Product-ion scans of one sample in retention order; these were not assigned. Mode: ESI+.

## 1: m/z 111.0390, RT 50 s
strong (>30%): 79.0191 87.0049 93.0671 96.0052 99.0161

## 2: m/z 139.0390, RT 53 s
strong (>30%): 84.9606 121.0309
medium (5-30%): 96.9562 97.0639 116.9669 120.9881 139.0412

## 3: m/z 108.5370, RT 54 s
strong (>30%): 87.0513 87.0995 88.9349 90.9480 91.1249 96.0091
medium (5-30%): 87.0216

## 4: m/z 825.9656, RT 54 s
strong (>30%): 825.9611
medium (5-30%): 245.8382 245.8922 267.8982 358.9022 362.9321 366.1205 382.9833 398.7435 427.9169 457.1335 471.9157 579.9405 645.7881

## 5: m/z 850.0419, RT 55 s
strong (>30%): 237.9416 332.0253 348.9724 357.9500 370.9715 431.9651 543.9445 570.0536 657.9755 675.9802 722.8845 808.0139 820.8750 848.0033

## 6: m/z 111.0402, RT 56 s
strong (>30%): 77.9957 87.0042 88.0316 90.0105 100.0122 111.0428
medium (5-30%): 99.0113 99.1037

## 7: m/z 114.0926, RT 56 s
strong (>30%): 114.0920
medium (5-30%): 96.0812 111.5106

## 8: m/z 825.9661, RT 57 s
strong (>30%): 403.9171 825.9664
medium (5-30%): 259.9500 308.8717 316.9707 357.9011 409.2366 424.0763 449.9066 469.9180 581.9462 629.7825 695.9806 742.4340

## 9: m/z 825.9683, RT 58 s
strong (>30%): 825.9733
medium (5-30%): 265.0876 290.0384 337.8941 404.8566 431.2215 450.8390 470.8884 470.9229 555.9868 562.8001 711.9364 722.9592 764.2600

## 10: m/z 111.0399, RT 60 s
strong (>30%): 87.0059 88.0204 96.0110 99.0158 109.0844

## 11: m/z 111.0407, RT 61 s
strong (>30%): 88.0222 96.0110 97.0286 99.0146 100.0062
medium (5-30%): 100.1037

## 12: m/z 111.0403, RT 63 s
strong (>30%): 98.0142 99.0138
medium (5-30%): 87.0031 99.1294

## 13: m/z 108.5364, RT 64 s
strong (>30%): 89.9671 90.9466 96.0130 98.0162 99.0107 105.1342
medium (5-30%): 91.0395

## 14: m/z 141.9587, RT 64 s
strong (>30%): 95.0821 98.0792 99.9605 123.1001 124.0460 124.9955 125.0911 141.9584
medium (5-30%): 78.9325

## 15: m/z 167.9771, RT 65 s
strong (>30%): 144.9970 149.0249 149.0953 151.0963 152.0961 155.9648 167.9775
medium (5-30%): 125.0578 139.9804 148.9715

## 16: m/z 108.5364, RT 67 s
strong (>30%): 87.0049 98.0181 105.0139

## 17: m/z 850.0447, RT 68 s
strong (>30%): 234.9608 299.9331 320.9221 321.9272 406.9431 711.9995 789.2922 794.1477 807.9900 809.0278
medium (5-30%): 238.9575 554.0895 787.7068 808.9732

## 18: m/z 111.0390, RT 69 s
strong (>30%): 79.0173 87.0049 96.0091 99.0125 105.0118
medium (5-30%): 92.9827

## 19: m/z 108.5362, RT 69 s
strong (>30%): 97.5142 98.5128
medium (5-30%): 81.9386 87.0049 96.0071

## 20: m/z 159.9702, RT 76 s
strong (>30%): 88.9405 97.0650 97.9732 106.9439 113.9643 122.9391 131.9776 139.9639 141.0928 159.9664
medium (5-30%): 98.9731 115.9800 123.0780 125.0955

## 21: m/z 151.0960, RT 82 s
strong (>30%): 118.0899 126.0446 133.9523 135.1031 151.0941

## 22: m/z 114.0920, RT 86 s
strong (>30%): 114.0917
medium (5-30%): 96.0539

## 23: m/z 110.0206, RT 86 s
strong (>30%): 87.0046 96.0071 99.0120
medium (5-30%): 87.0346

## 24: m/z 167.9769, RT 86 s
strong (>30%): 89.0661 107.0508 122.0567 144.9609 148.9738 149.9657 151.0942 167.9769
medium (5-30%): 97.0619 98.9533 126.1405 131.9511 150.0020 150.0288

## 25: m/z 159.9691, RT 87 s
strong (>30%): 83.0455 95.0821 97.0639 113.9613 139.0341 144.0195 149.9802 159.9679

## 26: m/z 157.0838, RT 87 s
strong (>30%): 157.0856
medium (5-30%): 97.0678 102.9704 139.9592

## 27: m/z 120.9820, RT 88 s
strong (>30%): 84.9569 88.0204 99.5311 108.5370
medium (5-30%): 89.5772 90.5243

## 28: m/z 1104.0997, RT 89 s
strong (>30%): 181.0848 183.0983 184.1016 943.9890
medium (5-30%): 165.0923 201.1128 331.1130 439.0720 868.1467 873.2621 922.0043 927.7662 966.3760 1071.8856

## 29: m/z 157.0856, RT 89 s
strong (>30%): 120.9807 157.0841
medium (5-30%): 93.8879 123.0803 139.0729

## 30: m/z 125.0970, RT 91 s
strong (>30%): 107.0848 125.0942
weak (<5%): 109.0928

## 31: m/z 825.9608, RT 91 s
strong (>30%): 195.9559 263.9001 825.9659
medium (5-30%): 243.9312 245.0191 253.9430 377.9885 400.9299 470.9229 513.4348 582.9222 694.9633 695.9437 765.0240

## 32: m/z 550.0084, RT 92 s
strong (>30%): 113.9613 184.9145 227.0267 228.0042 316.9246 343.8991 415.1658 433.0110 465.1081 471.4882 508.7247 526.9882 527.4950 538.5030

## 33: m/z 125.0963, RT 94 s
strong (>30%): 79.0173 125.0983
medium (5-30%): 89.9606 105.0689 107.0836

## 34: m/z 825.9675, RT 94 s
strong (>30%): 825.9614
medium (5-30%): 239.9482 240.0406 263.9104 282.9651 337.8991 344.9395 357.9084 447.8972 449.9080 675.9860 693.9493 696.0222 751.2024

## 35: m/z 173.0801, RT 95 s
strong (>30%): 79.0562 99.0423 139.0739 171.0639 173.0780
medium (5-30%): 114.0887 127.0733

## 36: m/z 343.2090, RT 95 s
strong (>30%): 183.0985
medium (5-30%): 163.0712 181.0821 201.1240 219.0108 266.9000 274.0406 282.9885 296.9144 314.9880 317.9978 324.8697 326.9082 341.0477

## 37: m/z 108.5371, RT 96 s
strong (>30%): 97.5149 98.5120
medium (5-30%): 81.0717 87.0068 105.5177
weak (<5%): 99.7539

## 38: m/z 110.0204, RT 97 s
strong (>30%): 87.0031 88.0409 96.0072 99.8592 105.0139
medium (5-30%): 98.9514 100.1256

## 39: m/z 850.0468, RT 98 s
strong (>30%): 236.9551 259.9404 281.0955 513.0926 563.9675 614.8745 620.9777 675.9915 696.0173 805.7991 808.0060 809.0031 809.0643 850.0535

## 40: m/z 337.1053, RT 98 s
strong (>30%): 98.0674 205.0821 211.0525 225.1136 277.9479 295.8501 300.9706 301.1293
medium (5-30%): 101.0648 179.0653

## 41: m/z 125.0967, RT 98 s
strong (>30%): 88.9348 89.9388 91.0566 107.0900 125.0983

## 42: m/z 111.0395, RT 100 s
strong (>30%): 87.0035 88.0278 93.0325 96.0150 99.0146 109.0391

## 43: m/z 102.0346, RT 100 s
strong (>30%): 97.0286

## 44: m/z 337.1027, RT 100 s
strong (>30%): 175.0916 181.0847 223.0956 225.1105 251.8594 273.8661 318.3098 327.0483 330.1693
medium (5-30%): 312.9975

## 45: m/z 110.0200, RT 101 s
strong (>30%): 79.0209 87.0049 98.9612
medium (5-30%): 96.0091

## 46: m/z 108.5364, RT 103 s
strong (>30%): 98.5115
medium (5-30%): 90.9456 96.0110 98.5523 98.5720 99.5098

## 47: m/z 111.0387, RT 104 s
strong (>30%): 81.0377 87.0012 96.0122 97.0090 97.0286 99.0141 108.0198
medium (5-30%): 99.9764 111.0406

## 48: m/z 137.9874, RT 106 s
strong (>30%): 84.9550 91.0565 97.0658 102.9725 116.9626 121.0288

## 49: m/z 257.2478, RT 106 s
strong (>30%): 85.1072 133.0887 179.1051 197.0817 209.1131 211.9400 212.0123 214.9986 216.0580 221.0278 222.9442 239.1533
medium (5-30%): 123.1155 195.0884

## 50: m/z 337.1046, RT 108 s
strong (>30%): 161.0380 180.0776 183.1047 225.1105 232.8963 247.0053 318.0439 320.0467 335.2206

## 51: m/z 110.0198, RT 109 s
strong (>30%): 79.0156 87.0031 88.0204 96.0098 97.0267 98.0123 99.0125
medium (5-30%): 90.0313 97.9237 100.1077

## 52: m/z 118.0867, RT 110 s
strong (>30%): 118.0867
medium (5-30%): 91.0547

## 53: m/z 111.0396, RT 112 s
strong (>30%): 84.0778 86.9864 87.0050 88.0241 96.0072 100.0361 107.9537
medium (5-30%): 79.0156

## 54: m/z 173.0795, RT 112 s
strong (>30%): 97.0631 109.0658 137.0501 137.1348 150.0119 173.0802
medium (5-30%): 113.0632 167.9245

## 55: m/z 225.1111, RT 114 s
strong (>30%): 225.1116
medium (5-30%): 97.1011 97.9768 112.0823 132.9762 161.9728 165.0582 167.0727 173.1033 182.9919 200.9774 203.0373 207.1399

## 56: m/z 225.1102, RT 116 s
strong (>30%): 97.9689 225.1112
medium (5-30%): 90.9958 125.0643 131.9760 137.0649 137.0975 159.9661 163.9295 182.9865 200.9739 208.1081
weak (<5%): 167.9965

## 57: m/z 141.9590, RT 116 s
strong (>30%): 82.9422 85.0632 97.0646 99.9764 113.0547 118.9621 125.0599 125.0943 125.1155

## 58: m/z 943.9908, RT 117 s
strong (>30%): 943.9868
medium (5-30%): 80.9518 218.0498 269.0349 334.9331 465.1465 478.8943 577.9265 596.9832 658.8780 722.8841 795.8577 806.0471 873.4615

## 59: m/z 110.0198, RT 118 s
strong (>30%): 77.9957 79.0174 87.0049 96.0115 97.0267 98.0182 99.0127

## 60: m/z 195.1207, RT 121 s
strong (>30%): 89.0586 135.0105 141.9703 150.0897
medium (5-30%): 135.0484 161.0608 190.9867 192.0322

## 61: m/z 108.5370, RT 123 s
strong (>30%): 98.5132
medium (5-30%): 86.0064 87.0031 88.5079 96.0134 97.5208

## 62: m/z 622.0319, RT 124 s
strong (>30%): 225.1284 311.9433 369.7966 549.0891 580.3665 622.0314
medium (5-30%): 247.9373 310.9259 331.9562 367.0491 476.0073 538.0255 583.1380 592.8324

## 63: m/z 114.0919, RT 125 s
strong (>30%): 114.0919
medium (5-30%): 92.8409

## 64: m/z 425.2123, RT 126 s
strong (>30%): 123.0439 139.0382 223.0934 225.1113 226.1127 291.0836 292.0870
medium (5-30%): 135.0405 211.1131 224.0975 285.0692 297.0755 366.0595 423.0778

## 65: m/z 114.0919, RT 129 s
strong (>30%): 114.0915
medium (5-30%): 97.0639

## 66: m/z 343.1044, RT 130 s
strong (>30%): 123.0119 136.9323 139.0364 140.0698 147.0462 163.0789 181.0523 182.0538 185.0415 211.0755 222.8938 241.0736 243.8535 300.0710

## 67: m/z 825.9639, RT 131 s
strong (>30%): 228.9085 445.9342 825.9587
medium (5-30%): 228.0581 245.8941 247.9310 351.9494 353.0057 501.1611 565.9688 583.9246 646.1565 665.0874 693.9326

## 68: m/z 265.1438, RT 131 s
strong (>30%): 131.1097 144.0839 171.0248 211.1274 239.1573 244.9722 265.1444
medium (5-30%): 130.0714 147.1160 149.0951 201.1352 223.0896 231.0280 249.1941

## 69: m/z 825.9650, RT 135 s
strong (>30%): 825.9616
medium (5-30%): 225.0150 272.9457 299.9297 304.9081 316.1286 368.1277 375.9233 391.0515 505.1793 581.9431 594.2272 600.1105 693.9390

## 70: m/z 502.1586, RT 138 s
strong (>30%): 191.0306 317.0831 502.1624
medium (5-30%): 115.0377 187.0861 265.0971 268.1779 275.0814 283.1623 291.1090 325.1419 326.0028 341.1541 441.6832

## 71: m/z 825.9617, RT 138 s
strong (>30%): 185.9566 226.9696 261.8990 263.9008 293.1172 319.9327 337.9048 339.7711 351.0995 358.8944 475.1426 552.5229 615.6185 825.9609

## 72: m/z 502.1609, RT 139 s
strong (>30%): 502.1635
medium (5-30%): 181.0659 273.0967 275.1473 281.1019 283.1555 284.1667 326.1284 329.8333 342.3926 398.1161 463.0947 471.1080 486.4151

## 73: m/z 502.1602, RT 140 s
strong (>30%): 502.1599
medium (5-30%): 185.0765 194.9773 206.0539 229.0740 251.0460 279.0724 283.1518 284.1534 323.9528 369.1697 379.1642 496.8711 499.3558

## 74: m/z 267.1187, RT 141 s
strong (>30%): 153.0536 157.0142 159.1162 185.0820 192.9948 204.0356 221.0898 226.9007 248.0969 249.1670 249.2035 267.1179
medium (5-30%): 251.2067 255.0338

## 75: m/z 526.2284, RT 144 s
strong (>30%): 195.0984 196.1005 199.0710 211.0814 225.0896 226.0839 250.0957 251.1326 253.0911 268.1188 284.1199 311.1305 317.0837 347.1497

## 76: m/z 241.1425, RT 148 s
strong (>30%): 241.1402
medium (5-30%): 123.0979 125.0977 131.0870 133.1000 135.0752 153.0931 160.1286 165.0974 181.1275 187.0807 207.1370 223.1165 224.0469

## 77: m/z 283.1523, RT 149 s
strong (>30%): 99.0819 103.1399 105.0730 157.0965 173.1347 195.1384 223.0393 228.0162 231.1369 232.1384 247.0959 265.1458 281.1887 283.1531

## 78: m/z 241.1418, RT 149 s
strong (>30%): 239.0683 241.1387
medium (5-30%): 85.0522 98.0673 115.0740 117.0530 127.0823 149.1025 163.1160 195.1023 207.1056 207.1363 223.1224 223.1432

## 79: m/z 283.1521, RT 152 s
strong (>30%): 283.1511
medium (5-30%): 103.0510 121.1185 123.0802 127.0733 155.0846 161.0178 187.0699 187.1161 203.1058 217.1260 225.1105 247.1292 265.1382

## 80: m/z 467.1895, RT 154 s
strong (>30%): 467.1891
medium (5-30%): 112.0297 153.1325 172.8654 183.0672 184.0719 189.0602 202.1177 283.1089 283.1638 283.1959 340.2039 449.2320 455.2523

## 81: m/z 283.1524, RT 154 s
strong (>30%): 283.1520
medium (5-30%): 123.0978 175.1811 181.0901 193.0854 201.1240 221.0840 227.0775 239.1451 247.1375 251.0853 255.1228 260.0952 265.1389

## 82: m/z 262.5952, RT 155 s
strong (>30%): 80.9482 119.0922 130.8867 150.0970 157.0840 193.1329 207.1420 209.1131 215.0919 236.0897 245.1373 247.1147 251.0867 254.2503

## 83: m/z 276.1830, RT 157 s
strong (>30%): 99.0404 125.0911 133.0472 143.0691 205.1243 207.1467 213.1109 223.1304 233.1360 241.1447 244.1299 255.0371 258.0910 261.1694

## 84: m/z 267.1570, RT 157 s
strong (>30%): 95.0879 109.0180 119.0901 123.0780 139.0809 171.0795 172.0899 189.1257 221.0840 223.1195 238.1163 239.0406 249.1220 267.1574

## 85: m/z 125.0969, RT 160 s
strong (>30%): 125.0965
medium (5-30%): 75.0841 89.9614 102.0364 107.0911 108.9205

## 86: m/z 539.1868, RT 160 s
strong (>30%): 297.1645 539.1896
medium (5-30%): 140.0721 167.0755 181.0874 203.0741 207.1027 227.0505 270.1415 281.1372 283.1443 323.1555 483.1936 527.0242

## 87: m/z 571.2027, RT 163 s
strong (>30%): 181.0490
medium (5-30%): 95.0143 167.0717 175.0333 182.0492 219.1034 237.1217 277.1034 287.0565 295.1199 311.0067 343.0950 423.1189 569.2116

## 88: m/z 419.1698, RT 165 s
strong (>30%): 167.0727 220.0919 235.0999 244.0770 247.0944 249.1143 265.1134 290.1718 330.1133 364.2132 368.1394 383.1500 401.1633
medium (5-30%): 109.0554

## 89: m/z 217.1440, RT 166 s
strong (>30%): 133.0632 143.0690 165.0870 174.0614 181.1221 183.1020 183.1343 187.0752 192.9588 199.0988 201.1070 209.0699 217.1420
medium (5-30%): 120.8713

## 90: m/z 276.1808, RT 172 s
strong (>30%): 99.0434 107.0816 117.0723 125.0967 165.0565 182.0893 206.1254 217.1553 223.1254 229.0500 234.0810 240.1515 241.1401 256.1400

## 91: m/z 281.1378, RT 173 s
strong (>30%): 95.0472 137.0929 151.0406 176.0453 223.0927 243.7945 263.1349 265.1440 276.7195 281.1396
medium (5-30%): 163.0779 203.1110 225.1135 247.1241

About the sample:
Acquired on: maXis
Run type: blank
Method: C18 positive ESI, maXis Q-TOF
Study: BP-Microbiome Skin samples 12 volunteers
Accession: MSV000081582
